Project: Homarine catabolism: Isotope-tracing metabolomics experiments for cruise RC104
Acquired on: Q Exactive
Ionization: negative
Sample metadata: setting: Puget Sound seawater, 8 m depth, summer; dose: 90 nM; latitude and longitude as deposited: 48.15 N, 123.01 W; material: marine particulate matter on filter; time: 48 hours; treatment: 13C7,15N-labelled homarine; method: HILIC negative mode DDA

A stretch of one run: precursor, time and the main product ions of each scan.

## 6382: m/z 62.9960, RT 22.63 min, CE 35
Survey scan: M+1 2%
mz_array: [62.9961, 60.9919]
intensity_array: [100.0, 0.5]

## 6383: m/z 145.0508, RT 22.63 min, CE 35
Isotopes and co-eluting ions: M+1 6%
mz_array: [118.0399, 145.0510, 77.0133, 65.0134, 64.0181, 91.0289]
intensity_array: [100.0, 49.9, 8.5, 5.3, 5.2, 4.3]

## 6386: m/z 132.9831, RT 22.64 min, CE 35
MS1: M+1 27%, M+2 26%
mz_array: [132.9832, 74.9925, 91.0290, 106.0398, 65.0133, 93.0000, 92.0323, 82.0398, 92.0242, 67.0289]
intensity_array: [100.0, 8.6, 8.5, 7.5, 6.9, 4.3, 2.3, 2.2, 1.8, 1.3]

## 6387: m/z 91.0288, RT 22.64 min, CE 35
mz_array: [91.0289, 50.0024, 74.9895, 64.0180, 64.0054, 59.9661, 65.0133]
intensity_array: [100.0, 27.6, 17.8, 4.8, 1.9, 1.8, 1.5]

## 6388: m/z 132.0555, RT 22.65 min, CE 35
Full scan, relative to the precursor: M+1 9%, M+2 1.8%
mz_array: [91.0289, 132.0556, 67.0289, 105.0446, 81.0445, 65.0133, 64.0181, 74.9925]
intensity_array: [100.0, 87.6, 67.1, 33.3, 20.0, 14.3, 7.0, 4.9]

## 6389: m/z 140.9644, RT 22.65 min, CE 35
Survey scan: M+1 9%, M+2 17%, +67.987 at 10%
mz_array: [74.9926]
intensity_array: [100.0]

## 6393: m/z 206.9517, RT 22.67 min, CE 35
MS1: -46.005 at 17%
mz_array: [206.9518, 132.9832, 74.9925, 188.9406, 148.9610, 148.0506]
intensity_array: [100.0, 7.5, 3.3, 0.6, 0.6, 0.5]

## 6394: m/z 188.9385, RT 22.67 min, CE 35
mz_array: [148.9608, 74.9925, 106.0398, 148.0506, 162.0663, 147.0665, 132.9831, 56.9945, 174.9403, 65.0132]
intensity_array: [100.0, 19.9, 14.4, 14.2, 13.5, 13.4, 12.7, 11.6, 10.8, 9.5]

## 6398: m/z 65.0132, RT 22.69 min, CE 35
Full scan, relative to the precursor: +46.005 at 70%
mz_array: [65.0132, 64.0054]
intensity_array: [100.0, 2.4]

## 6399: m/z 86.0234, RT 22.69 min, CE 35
mz_array: [86.0234, 68.0130, 66.3331, 51.4908, 58.7381, 62.5186, 78.8616, 64.6509, 58.3523, 56.2041]
intensity_array: [100.0, 2.7, 2.4, 2.4, 2.4, 2.3, 2.2, 2.1, 2.0, 2.0]

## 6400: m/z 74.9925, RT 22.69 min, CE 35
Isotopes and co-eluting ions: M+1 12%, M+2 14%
mz_array: [74.9925]
intensity_array: [100.0]

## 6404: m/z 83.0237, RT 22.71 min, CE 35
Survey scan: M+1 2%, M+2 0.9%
mz_array: [83.0238, 65.0132, 68.0003, 65.9973]
intensity_array: [100.0, 2.5, 1.0, 1.0]

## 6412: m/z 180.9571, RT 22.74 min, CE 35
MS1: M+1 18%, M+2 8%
mz_array: [74.9925, 140.9645, 158.9752]
intensity_array: [100.0, 37.2, 14.0]

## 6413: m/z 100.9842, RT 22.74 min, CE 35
mz_array: [56.9946, 58.0286, 74.9926, 60.9918, 57.0332, 58.0324]
intensity_array: [100.0, 85.3, 78.5, 55.8, 16.9, 12.1]

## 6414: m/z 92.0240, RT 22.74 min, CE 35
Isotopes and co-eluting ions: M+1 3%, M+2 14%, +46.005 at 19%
mz_array: [65.0132, 92.0241, 50.0024]
intensity_array: [100.0, 60.7, 7.1]

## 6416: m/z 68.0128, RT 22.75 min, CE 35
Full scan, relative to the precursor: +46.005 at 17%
mz_array: [68.0129, 50.0024, 65.9973]
intensity_array: [100.0, 27.4, 3.2]

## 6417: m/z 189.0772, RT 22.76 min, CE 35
mz_array: [148.9608, 74.9925, 189.0775, 106.0398, 148.0506, 147.0665, 132.9831, 65.0132, 162.0665, 174.9402]
intensity_array: [100.0, 19.3, 14.9, 13.0, 11.6, 10.7, 10.3, 8.7, 8.7, 7.8]

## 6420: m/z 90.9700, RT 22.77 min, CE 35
mz_array: [90.9701, 50.0024, 74.9895, 64.0180, 65.0133, 59.0561, 55.0132]
intensity_array: [100.0, 13.5, 11.8, 3.7, 1.3, 0.9, 0.8]

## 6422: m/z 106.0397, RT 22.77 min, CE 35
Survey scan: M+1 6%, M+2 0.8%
mz_array: [106.0398, 65.0133, 64.0180, 79.0287]
intensity_array: [100.0, 14.8, 10.3, 0.7]

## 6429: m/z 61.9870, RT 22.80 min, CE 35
mz_array: [61.9871, 61.9952, 60.9919]
intensity_array: [100.0, 51.1, 1.0]

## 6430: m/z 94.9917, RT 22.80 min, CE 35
mz_array: [94.9918, 76.9688, 68.0129]
intensity_array: [100.0, 77.2, 4.0]

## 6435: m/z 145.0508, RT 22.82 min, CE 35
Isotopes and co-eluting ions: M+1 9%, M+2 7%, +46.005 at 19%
mz_array: [118.0399, 145.0509, 77.0132, 65.0132, 104.0240, 64.0179]
intensity_array: [100.0, 47.4, 10.2, 7.5, 4.6, 4.3]

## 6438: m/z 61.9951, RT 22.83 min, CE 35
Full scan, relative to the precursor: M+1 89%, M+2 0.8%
mz_array: [61.9871, 61.9952, 60.9919]
intensity_array: [100.0, 52.3, 0.9]

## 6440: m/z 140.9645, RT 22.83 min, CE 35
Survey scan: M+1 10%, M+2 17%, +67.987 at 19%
mz_array: [74.9925]
intensity_array: [100.0]

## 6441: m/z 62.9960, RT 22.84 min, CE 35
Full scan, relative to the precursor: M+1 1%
mz_array: [62.9961]
intensity_array: [100.0]

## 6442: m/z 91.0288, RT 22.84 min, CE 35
mz_array: [91.0289, 50.0024, 74.9895, 64.0181, 65.0132, 64.0054, 72.8799]
intensity_array: [100.0, 21.8, 13.7, 5.2, 2.2, 1.6, 1.0]

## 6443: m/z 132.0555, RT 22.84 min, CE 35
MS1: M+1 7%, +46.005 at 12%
mz_array: [91.0289, 132.0556, 67.0289, 105.0446, 81.0445, 65.0132, 64.0180, 74.9926, 50.0024]
intensity_array: [100.0, 87.9, 70.4, 31.7, 20.7, 17.4, 7.9, 5.4, 4.9]

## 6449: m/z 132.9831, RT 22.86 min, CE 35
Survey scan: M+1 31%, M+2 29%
mz_array: [132.9832, 74.9925, 91.0289, 106.0398, 65.0133, 93.0001, 92.0321, 67.0289, 82.0398, 105.0445]
intensity_array: [100.0, 8.9, 7.2, 6.8, 6.3, 3.7, 1.8, 1.7, 1.7, 1.6]

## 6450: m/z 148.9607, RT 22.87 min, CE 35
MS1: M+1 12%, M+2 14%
mz_array: [148.9609, 74.9926, 106.0399, 65.0133, 107.0240, 81.0446, 65.9973, 122.0348]
intensity_array: [100.0, 54.1, 10.8, 3.3, 2.6, 2.5, 2.5, 2.5]

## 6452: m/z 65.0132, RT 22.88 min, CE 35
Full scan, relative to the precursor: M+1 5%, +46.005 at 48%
mz_array: [65.0133, 64.0055]
intensity_array: [100.0, 2.3]

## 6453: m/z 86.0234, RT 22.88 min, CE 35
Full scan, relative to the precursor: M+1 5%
mz_array: [86.0235, 57.9922, 68.0129]
intensity_array: [100.0, 3.0, 2.4]

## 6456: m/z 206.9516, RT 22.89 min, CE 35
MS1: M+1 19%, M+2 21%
mz_array: [206.9517, 132.9832, 74.9925, 148.9608, 180.0771, 124.0504]
intensity_array: [100.0, 6.2, 2.1, 0.7, 0.7, 0.6]

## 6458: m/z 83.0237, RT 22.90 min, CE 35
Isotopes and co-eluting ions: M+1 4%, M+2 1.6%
mz_array: [83.0238, 65.0134, 68.0003, 65.9973, 56.0004]
intensity_array: [100.0, 1.7, 1.4, 0.8, 0.5]

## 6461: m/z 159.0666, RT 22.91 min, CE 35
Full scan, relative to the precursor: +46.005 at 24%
mz_array: [106.0398, 78.9176, 159.0666, 132.0556, 65.0132, 74.9925, 118.0398, 119.0477, 89.0133, 91.0289]
intensity_array: [100.0, 73.2, 63.9, 50.7, 50.0, 38.5, 28.9, 19.7, 13.1, 12.8]

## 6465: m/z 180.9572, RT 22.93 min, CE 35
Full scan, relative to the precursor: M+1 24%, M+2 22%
mz_array: [74.9925, 140.9644, 158.9752, 180.9570]
intensity_array: [100.0, 42.3, 14.1, 4.2]

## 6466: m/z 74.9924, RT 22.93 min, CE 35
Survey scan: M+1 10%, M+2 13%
mz_array: [74.9925]
intensity_array: [100.0]

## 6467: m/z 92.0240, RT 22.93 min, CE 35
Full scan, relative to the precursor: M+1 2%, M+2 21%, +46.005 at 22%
mz_array: [65.0133, 92.0241, 50.0024]
intensity_array: [100.0, 57.3, 6.9]

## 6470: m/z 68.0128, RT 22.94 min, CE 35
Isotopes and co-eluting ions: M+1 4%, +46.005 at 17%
mz_array: [68.0129, 50.0024, 65.9973]
intensity_array: [100.0, 36.5, 3.4]

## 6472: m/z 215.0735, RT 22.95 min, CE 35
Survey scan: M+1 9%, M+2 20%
mz_array: [215.0735, 148.9609, 66.9648, 149.1155, 65.9570, 147.0998, 143.9997, 174.9403, 144.0079, 142.9965]
intensity_array: [100.0, 21.3, 20.1, 13.0, 10.3, 7.9, 5.4, 5.4, 5.0, 3.9]

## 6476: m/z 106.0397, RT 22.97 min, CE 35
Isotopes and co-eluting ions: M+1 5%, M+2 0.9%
mz_array: [106.0398, 65.0132, 64.0180, 65.9974]
intensity_array: [100.0, 15.6, 10.6, 0.8]

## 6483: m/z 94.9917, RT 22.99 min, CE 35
mz_array: [94.9917, 76.9688, 68.0129]
intensity_array: [100.0, 70.5, 4.1]

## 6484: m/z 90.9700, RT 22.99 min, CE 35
mz_array: [90.9701, 50.0024, 74.9895, 64.0180, 65.0132, 75.9609, 59.9661, 62.9963, 73.0509]
intensity_array: [100.0, 19.0, 13.4, 3.8, 1.6, 1.5, 0.9, 0.8, 0.8]

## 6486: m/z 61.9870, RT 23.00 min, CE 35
mz_array: [61.9871, 61.9952, 60.9919]
intensity_array: [100.0, 57.3, 0.8]

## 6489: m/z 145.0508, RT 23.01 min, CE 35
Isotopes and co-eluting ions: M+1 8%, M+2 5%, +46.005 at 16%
mz_array: [118.0399, 145.0509, 77.0133, 65.0133, 105.0319, 104.0241, 64.0181]
intensity_array: [100.0, 51.7, 11.2, 7.9, 4.9, 4.6, 4.5]

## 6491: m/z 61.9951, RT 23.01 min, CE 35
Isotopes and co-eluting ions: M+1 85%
mz_array: [61.9871, 61.9952, 60.9919]
intensity_array: [100.0, 53.3, 0.8]

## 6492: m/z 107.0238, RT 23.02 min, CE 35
mz_array: [65.0133, 65.9973, 66.0085]
intensity_array: [100.0, 8.4, 5.1]

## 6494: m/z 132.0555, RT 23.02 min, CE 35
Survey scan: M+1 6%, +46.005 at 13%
mz_array: [91.0289, 132.0556, 67.0289, 105.0446, 81.0446, 65.0133, 64.0181, 74.9925]
intensity_array: [100.0, 81.7, 66.0, 33.2, 20.8, 13.6, 7.4, 6.5]

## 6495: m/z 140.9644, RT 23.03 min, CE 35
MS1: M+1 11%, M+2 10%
mz_array: [74.9925]
intensity_array: [100.0]

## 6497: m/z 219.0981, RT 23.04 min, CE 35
mz_array: [192.0773, 82.0398, 74.9926, 177.0772, 160.0504, 133.0398, 136.0504, 106.0398, 109.0393, 135.0553]
intensity_array: [100.0, 86.8, 84.5, 73.7, 71.1, 64.6, 61.9, 58.5, 58.0, 55.7]

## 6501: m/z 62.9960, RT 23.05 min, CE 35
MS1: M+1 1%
mz_array: [62.9961]
intensity_array: [100.0]

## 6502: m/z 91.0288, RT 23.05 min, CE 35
mz_array: [91.0290, 50.0024, 74.9896, 64.0181, 65.0133]
intensity_array: [100.0, 23.4, 14.9, 3.6, 2.6]

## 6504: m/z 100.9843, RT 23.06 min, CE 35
mz_array: [56.9945, 60.9919, 74.9925, 58.0286, 57.0334, 77.9760]
intensity_array: [100.0, 51.9, 50.1, 42.0, 13.3, 5.4]

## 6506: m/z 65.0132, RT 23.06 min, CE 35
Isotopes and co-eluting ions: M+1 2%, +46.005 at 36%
mz_array: [65.0132, 64.0054]
intensity_array: [100.0, 2.6]

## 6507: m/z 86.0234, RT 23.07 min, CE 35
mz_array: [86.0234, 68.0128, 58.0286, 57.9922, 59.0126, 60.9490, 68.9271, 82.9272]
intensity_array: [100.0, 3.3, 2.6, 2.4, 2.1, 1.3, 1.3, 1.2]

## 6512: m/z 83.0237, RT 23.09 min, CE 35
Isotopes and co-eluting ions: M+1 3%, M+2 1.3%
mz_array: [83.0238, 65.0133, 68.0004, 65.9973, 72.0267]
intensity_array: [100.0, 2.2, 1.3, 0.8, 0.5]

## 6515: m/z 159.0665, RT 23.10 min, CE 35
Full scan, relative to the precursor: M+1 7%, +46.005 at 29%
mz_array: [74.9925, 106.0398, 78.9176, 159.0666, 132.0556, 65.0133, 118.0398, 119.0477, 93.0527, 116.0241]
intensity_array: [100.0, 75.3, 72.6, 53.1, 41.5, 36.0, 19.3, 13.9, 11.1, 9.7]

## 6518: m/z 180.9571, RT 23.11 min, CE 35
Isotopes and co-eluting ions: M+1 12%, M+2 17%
mz_array: [74.9926, 140.9646, 158.9753, 180.9573]
intensity_array: [100.0, 44.7, 14.4, 4.0]

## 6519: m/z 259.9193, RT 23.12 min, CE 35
mz_array: [74.9925, 246.9294, 140.9645, 224.9474, 259.9197, 206.9367, 158.9753, 75.9934, 217.8847, 180.9573]
intensity_array: [100.0, 57.9, 22.3, 12.6, 12.5, 11.6, 9.6, 7.6, 6.7, 6.4]

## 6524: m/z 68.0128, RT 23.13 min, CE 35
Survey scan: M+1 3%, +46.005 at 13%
mz_array: [68.0129, 50.0024, 65.9973]
intensity_array: [100.0, 36.6, 3.2]

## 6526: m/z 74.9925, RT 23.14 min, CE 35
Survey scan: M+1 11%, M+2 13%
mz_array: [74.9925, 59.9660]
intensity_array: [100.0, 0.5]
